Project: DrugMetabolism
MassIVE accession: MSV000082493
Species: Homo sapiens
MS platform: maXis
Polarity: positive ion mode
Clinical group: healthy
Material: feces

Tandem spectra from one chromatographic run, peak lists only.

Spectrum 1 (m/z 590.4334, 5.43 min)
**over 20%** 108.0825, 117.0857, 137.1069, 175.1306, 204.1537, 233.1737, 587.4145, 587.5506, 588.4300
**5 to 20%** 115.0683, 173.1242, 303.1738, 425.3239, 588.5324

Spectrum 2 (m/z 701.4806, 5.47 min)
**over 20%** 701.4826
**up to 5%** 108.0824, 155.0987, 337.1047, 363.2366, 625.2322, 635.9679, 663.8860, 687.4901, 687.5527, 698.5401, 699.4562, 699.4945, 699.5436

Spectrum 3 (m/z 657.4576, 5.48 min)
**over 20%** 657.4533
**up to 5%** 81.0244, 137.1036, 197.2226, 211.0956, 214.1371, 244.1283, 337.1866, 339.1914, 357.1996, 373.2458, 464.2759, 654.3611, 655.4097

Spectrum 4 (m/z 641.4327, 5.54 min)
**over 20%** 641.4332
**5 to 20%** 638.5096, 638.9528
**up to 5%** 107.0453, 117.0874, 163.0627, 175.1303, 215.1471, 347.2016, 503.3212, 505.3505, 561.3497, 580.4368, 639.4537

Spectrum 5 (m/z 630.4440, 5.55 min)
**over 20%** 117.0870, 157.1019, 175.1301, 186.1229, 215.1432, 233.1693, 244.1622, 273.1850, 389.2472, 505.3467
**5 to 20%** 81.0276, 115.0720, 563.3721, 627.4132

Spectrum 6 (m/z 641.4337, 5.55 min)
**over 20%** 641.4331
**up to 5%** 79.0602, 99.0746, 137.1044, 157.0999, 295.1827, 341.1428, 342.1917, 391.3318, 465.3858, 621.4129, 636.1342, 638.5074, 639.4698

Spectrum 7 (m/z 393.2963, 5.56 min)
**over 20%** 393.2965
**5 to 20%** 123.1135, 135.0790, 177.1615, 187.0094, 195.1282, 213.0711, 220.1367, 233.1368, 242.9905, 337.1169, 348.3294, 377.3323, 391.2414

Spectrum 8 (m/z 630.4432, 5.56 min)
**over 20%** 81.0257, 117.0851, 157.1013, 185.1148, 186.1219, 214.1350, 215.1418, 243.1587, 273.1903, 389.2496, 621.4199, 627.4576
**5 to 20%** 157.1215, 175.1332

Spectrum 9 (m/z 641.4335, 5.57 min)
**over 20%** 641.4358
**5 to 20%** 639.4081, 639.4578
**up to 5%** 81.0367, 195.1397, 279.2265, 399.1710, 445.2849, 471.0522, 539.2404, 604.5398, 631.4545, 638.4110, 638.5439

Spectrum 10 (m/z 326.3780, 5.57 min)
**over 20%** 326.3796
**5 to 20%** 261.8925
**up to 5%** 212.8723, 217.8823, 222.8641, 223.2044, 233.8925, 238.8738, 243.8813, 245.2296, 265.0941, 265.2490, 279.9029, 310.3063

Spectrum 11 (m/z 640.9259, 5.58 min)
**over 20%** 640.9317
**5 to 20%** 157.1212, 166.1240, 175.1368, 292.1156, 378.1960, 391.3117, 451.3823, 597.4603, 637.4191, 638.4601, 638.5148, 638.6089, 639.4227

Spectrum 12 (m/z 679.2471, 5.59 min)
**over 20%** 337.1036, 365.1376
**5 to 20%** 133.0827, 186.9978, 249.9011, 338.1157, 355.2599, 366.1356, 592.3864, 675.4626, 675.6281, 676.3242, 677.1113, 677.3539
